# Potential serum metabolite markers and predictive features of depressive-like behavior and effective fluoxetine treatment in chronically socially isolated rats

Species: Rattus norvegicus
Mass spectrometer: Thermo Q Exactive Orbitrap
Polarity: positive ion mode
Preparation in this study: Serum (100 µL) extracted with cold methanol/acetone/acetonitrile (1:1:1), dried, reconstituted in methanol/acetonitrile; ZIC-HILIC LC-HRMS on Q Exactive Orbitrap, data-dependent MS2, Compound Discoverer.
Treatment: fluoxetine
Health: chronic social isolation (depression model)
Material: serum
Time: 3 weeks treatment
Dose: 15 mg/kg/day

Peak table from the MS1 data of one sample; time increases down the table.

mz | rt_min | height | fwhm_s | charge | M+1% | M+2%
132.0805 | 14.01 | 2.6e4 | 188 | - | - | -
105.0443 | 14.01 | 2.5e4 | 33 | - | - | -
202.1796 | 14.01 | 2.3e4 | 26 | - | - | -
326.0838 | 14.06 | 9.6e4 | 20 | - | - | -
258.0629 | 14.06 | 4.8e4 | 20 | - | - | -
416.0653 | 14.06 | 4.8e4 | 20 | - | - | -
238.0825 | 14.06 | 3.0e4 | 36 | - | - | -
146.1173 | 14.06 | 3.0e4 | 171 | - | - | -
86.0234 | 14.06 | 2.8e4 | 234 | - | - | -
348.0663 | 14.06 | 2.5e4 | 16 | - | - | -
134.0710 | 14.06 | 2.1e4 | 36 | - | - | -
231.1697 | 14.12 | 6.6e5 | 13 | - | - | -
74.0599 | 14.12 | 5.7e5 | 82 | - | - | -
104.0704 | 14.12 | 4.3e5 | 33 | - | - | -
173.1282 | 14.12 | 6.7e4 | 33 | - | - | -
388.3410 | 14.12 | 2.4e4 | 118 | - | - | -
113.9632 | 14.12 | 2.2e4 | 36 | - | - | -
147.1125 | 14.17 | 6.1e4 | 20 | - | - | -
157.0605 | 14.17 | 5.1e4 | 119 | - | - | -
83.0807 | 14.17 | 4.4e4 | 43 | - | - | -
226.1544 | 14.17 | 2.7e4 | 23 | - | - | -
195.9931 | 14.17 | 2.4e4 | 128 | - | - | -
83.0515 | 14.23 | 6.6e4 | 33 | - | - | -
254.1495 | 14.23 | 4.0e4 | 13 | - | - | -
144.9819 | 14.28 | 8.5e5 | 43 | - | - | -
141.1132 | 14.28 | 3.6e5 | 17 | - | - | -
161.1282 | 14.28 | 2.4e5 | 20 | - | - | -
239.0690 | 14.28 | 1.7e5 | 13 | - | - | -
713.8412 | 14.28 | 4.3e4 | 20 | - | - | -
189.0802 | 14.28 | 2.4e4 | 13 | - | - | -
120.0653 | 14.34 | 4.4e5 | 49 | - | - | -
60.0558 | 14.34 | 4.1e5 | 46 | - | - | -
124.0886 | 14.34 | 1.5e5 | 56 | - | - | -
240.0497 | 14.34 | 9.5e4 | 13 | - | - | -
351.1576 | 14.34 | 3.7e4 | 17 | - | - | -
103.9550 | 14.34 | 3.0e4 | 46 | - | - | -
136.0479 | 14.34 | 3.0e4 | 105 | - | - | -
73.0841 | 14.34 | 3.0e4 | 198 | - | - | -
151.0404 | 14.34 | 2.5e4 | 43 | - | - | -
270.9769 | 14.34 | 2.3e4 | 39 | - | - | -
210.0570 | 14.34 | 1.9e4 | 46 | - | - | -
84.0806 | 14.39 | 6.8e5 | 56 | - | - | -
123.0401 | 14.39 | 5.9e5 | 20 | - | - | -
368.4240 | 14.39 | 2.2e4 | 72 | - | - | -
229.1290 | 14.45 | 1.5e6 | 13 | 1 | 10 | -
76.0392 | 14.45 | 3.1e5 | 39 | - | - | -
60.0446 | 14.45 | 2.1e5 | 23 | - | - | -
296.1267 | 14.45 | 1.7e5 | 13 | - | - | -
251.1107 | 14.45 | 1.0e5 | 13 | - | - | -
183.0096 | 14.45 | 3.3e4 | 243 | - | - | -
204.1227 | 14.45 | 3.0e4 | 141 | - | - | -
133.1333 | 14.50 | 1.1e6 | 20 | 1 | 6 | -
72.0807 | 14.50 | 5.4e5 | 138 | - | - | -
187.1438 | 14.50 | 3.9e5 | 20 | 1 | 10 | -
170.0921 | 14.50 | 7.7e4 | 16 | - | - | -
253.1994 | 14.50 | 7.1e4 | 13 | - | - | -
227.1747 | 14.50 | 6.7e4 | 16 | - | - | -
684.2531 | 14.50 | 4.8e4 | 16 | - | - | -
248.9826 | 14.50 | 3.1e4 | 89 | - | - | -
209.9457 | 14.50 | 2.8e4 | 59 | - | - | -
160.0754 | 14.50 | 2.2e4 | 49 | - | - | -
142.1225 | 14.56 | 7.3e4 | 69 | - | - | -
169.9770 | 14.56 | 4.6e4 | 145 | - | - | -
151.0413 | 14.61 | 3.4e4 | 43 | - | - | -
184.0564 | 14.61 | 3.4e4 | 92 | - | - | -
117.1020 | 14.61 | 2.2e4 | 46 | - | - | -
354.9309 | 14.61 | 2.1e4 | 33 | - | - | -
162.0758 | 14.66 | 2.4e5 | 16 | - | - | -
60.0446 | 14.66 | 2.3e5 | 13 | - | - | -
206.0770 | 14.66 | 1.5e5 | 56 | - | - | -
169.0454 | 14.66 | 1.0e5 | 59 | - | - | -
240.1008 | 14.66 | 2.8e4 | 36 | - | - | -
192.0614 | 14.72 | 1.1e6 | 69 | 1 | 4 | 16
144.9819 | 14.72 | 8.2e5 | 29 | - | - | -
164.0665 | 14.72 | 6.7e5 | 76 | 1 | 4 | 13
180.0863 | 14.72 | 4.0e5 | 16 | - | - | -
199.1186 | 14.72 | 2.3e5 | 13 | - | - | -
193.0619 | 14.72 | 1.2e5 | 56 | - | - | -
170.0407 | 14.72 | 1.2e5 | 82 | - | - | -
165.0671 | 14.72 | 9.8e4 | 49 | - | - | -
141.0506 | 14.72 | 8.2e4 | 62 | - | - | -
124.0237 | 14.72 | 7.5e4 | 66 | - | - | -
460.2503 | 14.72 | 6.7e4 | 13 | - | - | -
211.0672 | 14.72 | 4.3e4 | 56 | - | - | -
100.0721 | 14.72 | 3.5e4 | 99 | - | - | -
299.1821 | 14.72 | 3.4e4 | 99 | - | - | -
151.0291 | 14.72 | 3.0e4 | 56 | - | - | -
94.5466 | 14.72 | 3.0e4 | 36 | - | - | -
165.1020 | 14.72 | 2.9e4 | 13 | - | - | -
316.9697 | 14.72 | 2.7e4 | 46 | - | - | -
521.3412 | 14.72 | 2.7e4 | 115 | - | - | -
256.1748 | 14.72 | 2.6e4 | 92 | - | - | -
238.0802 | 14.72 | 2.3e4 | 56 | - | - | -
777.3720 | 14.72 | 2.2e4 | 39 | - | - | -
309.0409 | 14.72 | 2.1e4 | 23 | - | - | -
153.1019 | 14.72 | 2.0e4 | 23 | - | - | -
123.0401 | 14.77 | 8.6e5 | 23 | 1 | 5 | -
198.1233 | 14.77 | 8.4e5 | 13 | - | - | -
130.1588 | 14.77 | 5.4e5 | 43 | - | - | -
220.1052 | 14.77 | 4.4e5 | 13 | - | - | -
82.0480 | 14.77 | 2.5e5 | 43 | - | - | -
154.1335 | 14.77 | 2.3e5 | 13 | - | - | -
255.1332 | 14.77 | 2.1e5 | 39 | 1 | 14 | -
265.0148 | 14.77 | 7.5e4 | 42 | - | - | -
212.1388 | 14.77 | 5.3e4 | 13 | - | - | -
208.0746 | 14.77 | 3.2e4 | 49 | - | - | -
94.5454 | 14.77 | 2.8e4 | 72 | - | - | -
111.0090 | 14.77 | 2.6e4 | 79 | - | - | -
204.9565 | 14.77 | 2.1e4 | 49 | - | - | -
165.0506 | 14.83 | 1.5e6 | 82 | 1 | 5 | 13
152.0357 | 14.83 | 5.3e5 | 82 | - | - | -
60.0558 | 14.83 | 3.9e5 | 20 | - | - | -
260.1598 | 14.83 | 2.2e5 | 20 | - | - | -
166.0512 | 14.83 | 1.6e5 | 82 | 1 | 14 | -
222.1961 | 14.83 | 6.8e4 | 13 | - | - | -
211.0559 | 14.83 | 4.6e4 | 76 | - | - | -
242.0751 | 14.83 | 2.5e4 | 138 | - | - | -
267.0124 | 14.83 | 2.0e4 | 29 | - | - | -
279.0304 | 14.83 | 2.0e4 | 33 | - | - | -
104.0704 | 14.88 | 4.1e5 | 26 | - | - | -
94.0449 | 14.88 | 2.4e5 | 72 | - | - | -
225.1316 | 14.88 | 2.2e5 | 29 | - | - | -
204.1470 | 14.88 | 1.8e5 | 16 | - | - | -
158.1284 | 14.88 | 1.4e5 | 16 | - | - | -
124.0410 | 14.88 | 1.1e5 | 76 | - | - | -
266.1856 | 14.88 | 9.6e4 | 16 | - | - | -
95.0437 | 14.88 | 4.3e4 | 76 | - | - | -
100.0789 | 14.88 | 2.6e4 | 56 | - | - | -
168.0251 | 14.88 | 2.2e4 | 43 | - | - | -
72.0444 | 14.88 | 2.2e4 | 112 | - | - | -
884.4541 | 14.94 | 1.0e5 | 13 | - | - | -
114.5582 | 14.94 | 8.0e4 | 79 | - | - | -
884.7041 | 14.94 | 7.8e4 | 13 | - | - | -
177.9957 | 14.94 | 3.6e4 | 79 | - | - | -
110.0081 | 14.99 | 1.7e5 | 82 | - | - | -
125.0377 | 14.99 | 1.3e5 | 86 | - | - | -
223.9879 | 14.99 | 1.1e5 | 174 | - | - | -
153.0389 | 14.99 | 5.4e4 | 79 | - | - | -
82.0132 | 14.99 | 3.4e4 | 79 | - | - | -
165.0098 | 14.99 | 3.3e4 | 175 | - | - | -
112.0057 | 14.99 | 2.9e4 | 76 | - | - | -
216.1225 | 14.99 | 2.7e4 | 240 | - | - | -
84.0806 | 15.05 | 6.6e5 | 20 | - | - | -
217.1542 | 15.05 | 1.2e5 | 23 | - | - | -
152.0323 | 15.05 | 2.7e4 | 76 | - | - | -
259.1392 | 15.05 | 2.4e4 | 13 | - | - | -
197.1030 | 15.10 | 2.8e5 | 17 | - | - | -
206.1139 | 15.10 | 6.4e4 | 17 | - | - | -
110.0711 | 15.10 | 5.7e4 | 26 | - | - | -
246.1442 | 15.10 | 2.4e4 | 13 | - | - | -
276.1547 | 15.16 | 2.5e5 | 13 | - | - | -
219.0848 | 15.16 | 7.1e4 | 13 | - | - | -
222.1081 | 15.16 | 2.8e4 | 13 | - | - | -
240.1700 | 15.21 | 7.3e4 | 13 | - | - | -
225.1228 | 15.27 | 3.8e5 | 20 | 1 | 16 | -
219.1334 | 15.27 | 2.7e5 | 13 | - | - | -
60.0446 | 15.27 | 2.3e5 | 36 | - | - | -
317.1811 | 15.27 | 1.5e5 | 17 | - | - | -
288.1183 | 15.27 | 9.1e4 | 17 | - | - | -
241.0305 | 15.32 | 6.6e5 | 13 | - | - | -
249.0447 | 15.32 | 6.0e5 | 13 | - | - | -
104.0704 | 15.32 | 4.1e5 | 23 | - | - | -
279.6854 | 15.32 | 4.0e5 | 17 | 2 | 28 | -
245.0376 | 15.32 | 3.4e5 | 13 | - | - | -
82.0480 | 15.32 | 2.4e5 | 20 | - | - | -
216.1451 | 15.32 | 2.3e5 | 13 | - | - | -
223.0743 | 15.32 | 1.8e5 | 13 | - | - | -
239.1384 | 15.32 | 1.4e5 | 13 | - | - | -
83.0520 | 15.32 | 1.2e5 | 17 | - | - | -
108.5762 | 15.32 | 9.5e4 | 17 | - | - | -
243.0261 | 15.32 | 4.8e4 | 10 | - | - | -
239.0966 | 15.32 | 4.7e4 | 118 | - | - | -
178.9904 | 15.32 | 3.7e4 | 95 | - | - | -
148.0966 | 15.32 | 3.6e4 | 283 | - | - | -
293.0087 | 15.32 | 2.9e4 | 27 | - | - | -
254.0934 | 15.32 | 2.5e4 | 115 | - | - | -
195.0872 | 15.32 | 2.2e4 | 30 | - | - | -
376.3196 | 15.32 | 2.1e4 | 56 | - | - | -
174.0813 | 15.32 | 1.9e4 | 40 | - | - | -
64.0159 | 15.38 | 1.2e6 | 76 | - | - | -
88.0755 | 15.38 | 1.1e6 | 194 | - | - | -
61.0398 | 15.38 | 1.0e6 | 289 | - | - | -
84.0806 | 15.38 | 8.3e5 | 43 | - | - | -
90.0912 | 15.38 | 7.4e5 | 382 | - | - | -
143.1177 | 15.38 | 6.7e5 | 13 | - | - | -
130.1588 | 15.38 | 6.0e5 | 36 | - | - | -
74.0599 | 15.38 | 6.0e5 | 56 | - | - | -
196.1532 | 15.38 | 5.7e5 | 13 | - | - | -
60.0558 | 15.38 | 4.8e5 | 69 | - | - | -
125.0150 | 15.38 | 4.6e5 | 115 | - | - | -
141.1132 | 15.38 | 4.1e5 | 20 | - | - | -
76.0392 | 15.38 | 2.8e5 | 36 | - | - | -
210.1208 | 15.38 | 2.7e5 | 17 | - | - | -
285.1186 | 15.38 | 1.6e5 | 17 | - | - | -
203.1387 | 15.38 | 1.1e5 | 16 | - | - | -
260.1962 | 15.38 | 6.0e4 | 17 | - | - | -
232.1027 | 15.38 | 5.9e4 | 13 | - | - | -
189.0462 | 15.38 | 4.0e4 | 135 | - | - | -
85.0395 | 15.38 | 3.5e4 | 43 | - | - | -
140.0815 | 15.38 | 2.4e4 | 79 | - | - | -
